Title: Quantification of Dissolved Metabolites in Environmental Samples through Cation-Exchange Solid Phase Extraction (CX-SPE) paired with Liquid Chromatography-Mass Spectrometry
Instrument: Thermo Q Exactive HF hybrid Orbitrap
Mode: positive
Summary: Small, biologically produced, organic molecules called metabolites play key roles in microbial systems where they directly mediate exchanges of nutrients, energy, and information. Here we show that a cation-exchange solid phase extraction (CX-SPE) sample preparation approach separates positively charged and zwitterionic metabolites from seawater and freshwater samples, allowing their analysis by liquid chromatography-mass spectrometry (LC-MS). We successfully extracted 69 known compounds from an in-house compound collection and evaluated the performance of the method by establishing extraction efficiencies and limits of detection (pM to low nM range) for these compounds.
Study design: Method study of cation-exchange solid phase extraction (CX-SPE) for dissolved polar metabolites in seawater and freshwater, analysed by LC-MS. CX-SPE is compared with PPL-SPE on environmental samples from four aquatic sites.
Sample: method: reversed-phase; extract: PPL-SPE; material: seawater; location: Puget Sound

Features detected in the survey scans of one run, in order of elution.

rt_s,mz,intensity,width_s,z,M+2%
69,236.128,1.1e5,18,-,-
69,198.053,1.1e5,2,-,-
69,362.193,9.8e4,9,-,-
69,275.160,9.8e4,2,-,-
69,190.108,8.0e4,1,-,-
69,187.060,7.9e4,8,-,-
69,189.076,7.8e4,6,-,-
69,257.150,7.6e4,3,-,-
69,354.119,6.6e4,7,-,-
69,227.139,6.6e4,5,-,-
69,362.109,6.6e4,8,-,-
69,238.144,6.5e4,5,-,-
69,280.155,6.1e4,4,-,-
69,220.118,3.8e5,3,-,-
69,181.026,3.5e5,2,-,-
69,192.115,2.6e5,3,-,-
69,226.084,2.4e5,2,-,-
69,304.187,1.6e5,5,-,-
69,220.155,1.6e5,3,-,-
69,223.097,1.3e5,52,-,-
69,240.160,1.1e5,9,-,-
69,266.139,1.1e5,16,-,-
69,254.175,8.8e4,5,-,-
69,194.112,8.0e4,3,-,-
69,192.123,7.3e4,2,-,-
69,254.103,6.8e4,10,-,-
70,247.129,2.0e5,4,-,-
70,376.124,9.5e4,41,-,-
70,237.076,8.2e4,48,-,-
70,139.112,7.8e4,11,-,-
70,188.165,7.8e4,3,-,-
70,197.079,7.2e4,3,-,-
70,156.991,7.1e4,6,-,-
70,149.081,2.7e5,2,-,-
70,232.119,9.8e4,8,-,-
70,194.139,8.9e4,1,-,-
70,201.124,7.2e4,6,-,-
70,432.151,6.3e4,3,-,-
70,124.076,2.0e5,13,-,-
70,112.018,7.1e4,2,-,-
70,286.129,6.1e4,9,-,-
71,248.150,2.2e5,3,-,-
71,260.161,1.9e5,6,-,-
71,159.113,1.4e5,3,-,-
71,103.087,1.2e5,3,-,-
71,340.103,9.1e4,26,-,-
71,150.078,8.2e4,2,-,-
71,163.039,7.6e4,8,-,-
71,332.098,7.4e4,5,-,-
71,131.082,7.1e4,9,-,-
71,364.124,6.3e4,6,-,-
71,373.125,7.0e4,4,-,-
71,237.001,6.9e4,3,-,-
71,239.139,6.8e4,3,-,-
71,338.135,6.7e4,5,-,-
71,295.093,6.4e4,8,-,-
71,145.000,6.2e4,2,-,-
71,267.134,1.8e5,6,-,-
71,131.071,1.3e5,7,-,-
71,154.050,6.5e4,6,-,-
72,159.011,1.0e5,71,-,-
72,373.113,6.8e4,3,-,-
72,413.120,6.2e4,2,-,-
72,195.113,1.2e5,9,-,-
72,315.108,8.6e4,3,-,-
72,123.117,7.3e4,4,-,-
72,248.051,6.8e4,8,-,-
72,168.102,6.5e4,2,-,-
72,165.112,1.3e5,2,-,-
72,187.095,1.0e5,3,-,-
72,390.187,9.8e4,5,-,-
72,213.925,7.3e4,6,-,-
72,152.036,7.3e4,13,-,-
72,99.014,7.0e4,2,-,-
72,206.118,6.5e4,11,-,-
72,332.182,2.1e5,6,-,-
72,111.056,1.1e5,5,-,-
72,236.149,9.3e4,2,-,-
72,210.170,7.1e4,2,-,-
72,248.113,6.5e4,11,-,-
73,97.029,2.2e5,4,-,-
73,359.229,1.2e5,6,-,-
73,264.181,9.4e4,3,-,-
73,406.135,7.2e4,4,-,-
73,268.118,7.1e4,3,-,-
73,262.129,6.1e4,6,-,-
73,165.046,1.4e5,19,-,-
73,116.547,1.1e5,2,-,-
73,127.051,9.5e4,3,-,-
73,167.964,8.4e4,143,-,-
73,152.998,6.7e4,5,-,-
73,320.134,6.7e4,5,-,-
73,117.091,3.8e5,2,-,-
73,152.128,2.2e5,3,-,-
73,219.054,8.3e4,2,-,-
73,205.066,8.3e4,2,-,-
73,402.104,6.9e4,7,-,-
73,271.082,6.4e4,8,-,-
74,200.973,9.6e4,176,-,-
74,128.055,9.4e4,1,-,-
74,294.145,8.7e4,3,-,-
74,155.118,8.2e4,3,-,-
74,252.123,7.0e4,6,-,-
74,238.144,6.1e4,7,-,-
74,150.092,1.2e5,4,-,-
74,137.046,8.4e4,2,-,-
74,145.050,1.1e5,5,-,-
74,180.990,6.5e4,7,-,-
75,244.202,7.9e4,2,-,-
75,261.145,1.9e5,5,-,-
75,149.941,1.0e5,142,-,-
75,188.038,2.1e5,3,-,-
75,90.948,1.3e5,36,-,-
75,296.125,7.3e4,3,-,-
75,242.139,6.6e4,7,-,-
75,198.149,6.3e4,3,-,-
76,138.092,2.7e5,3,-,-
76,171.065,1.7e5,2,-,-
76,165.066,6.3e4,2,-,-
76,102.128,1.1e5,4,-,-
76,312.145,7.2e4,12,-,-
76,166.050,6.8e4,3,-,-
76,283.082,6.6e4,8,-,-
76,189.076,1.5e5,3,-,-
76,188.071,8.7e4,3,-,-
76,355.150,7.8e4,8,-,-
76,273.145,7.1e4,3,-,-
76,97.515,6.4e4,3,-,-
76,310.165,6.3e4,2,-,-
77,206.103,3.3e5,3,-,-
77,99.081,1.5e5,10,-,-
77,264.160,1.4e5,3,-,-
77,234.134,1.3e5,4,-,-
77,128.144,1.2e5,5,-,-
77,197.081,9.4e4,28,-,-
77,325.092,7.2e4,23,-,-
77,341.124,6.1e4,3,-,-
77,99.014,6.5e4,4,-,-
77,169.122,6.5e4,7,-,-
77,226.108,6.1e4,6,-,-
77,211.058,6.1e4,2,-,-
78,155.107,1.8e5,13,-,-
78,98.061,1.8e5,4,-,-
78,179.082,8.6e4,3,-,-
78,195.065,6.3e4,8,-,-
78,125.096,4.7e5,3,-,-
78,183.100,4.1e5,3,-,-
78,151.062,1.1e5,2,-,-
78,288.192,7.1e4,5,-,-
78,121.102,6.8e4,6,-,-
78,107.086,2.0e5,4,-,-
78,201.076,1.0e5,7,-,-
78,148.523,9.9e4,145,-,-
78,224.129,8.9e4,6,-,-
78,206.175,8.4e4,2,-,-
78,156.041,7.1e4,3,-,-
78,301.092,6.0e4,4,-,-
78,218.102,7.4e4,14,-,-
78,248.128,6.5e4,8,-,-
78,160.031,6.3e4,3,-,-
79,156.066,3.1e5,3,-,-
79,263.103,9.4e4,4,-,-
79,280.176,7.9e4,2,-,-
79,371.098,7.3e4,26,-,-
79,92.523,7.2e4,8,-,-
79,320.134,7.1e4,10,-,-
79,180.088,2.9e5,3,-,-
79,198.076,2.2e5,4,-,-
79,133.086,1.2e5,3,-,-
79,220.118,1.1e5,12,-,-
79,154.086,1.1e5,27,-,-
79,177.112,1.1e5,2,-,-
79,245.096,8.8e4,23,-,-
79,254.103,7.2e4,17,-,-
79,323.102,6.9e4,2,-,-
79,180.139,6.9e4,2,-,-
79,290.160,6.6e4,4,-,-
79,321.109,6.1e4,4,-,-
79,166.123,3.3e5,3,-,-
79,139.052,1.5e5,3,-,-
79,277.105,1.4e5,3,-,-
79,194.154,9.7e4,2,-,-
79,172.133,7.5e4,2,-,-
79,209.139,7.3e4,2,-,-
79,310.129,6.3e4,9,-,-
79,185.117,6.1e4,13,-,-
80,223.108,2.0e5,4,-,-
80,225.076,6.1e4,2,-,-
80,146.118,6.0e4,1,-,-
80,283.129,2.0e5,6,-,-
80,140.034,1.3e5,3,-,-
80,195.123,9.5e4,5,-,-
80,310.140,8.8e4,19,-,-
80,208.028,8.1e4,2,-,-
80,249.135,8.1e4,2,-,-
80,258.134,7.1e4,12,-,-
80,297.097,7.1e4,67,-,-
80,406.135,6.8e4,4,-,-
80,266.139,6.8e4,11,-,-
80,231.121,6.8e4,2,-,-
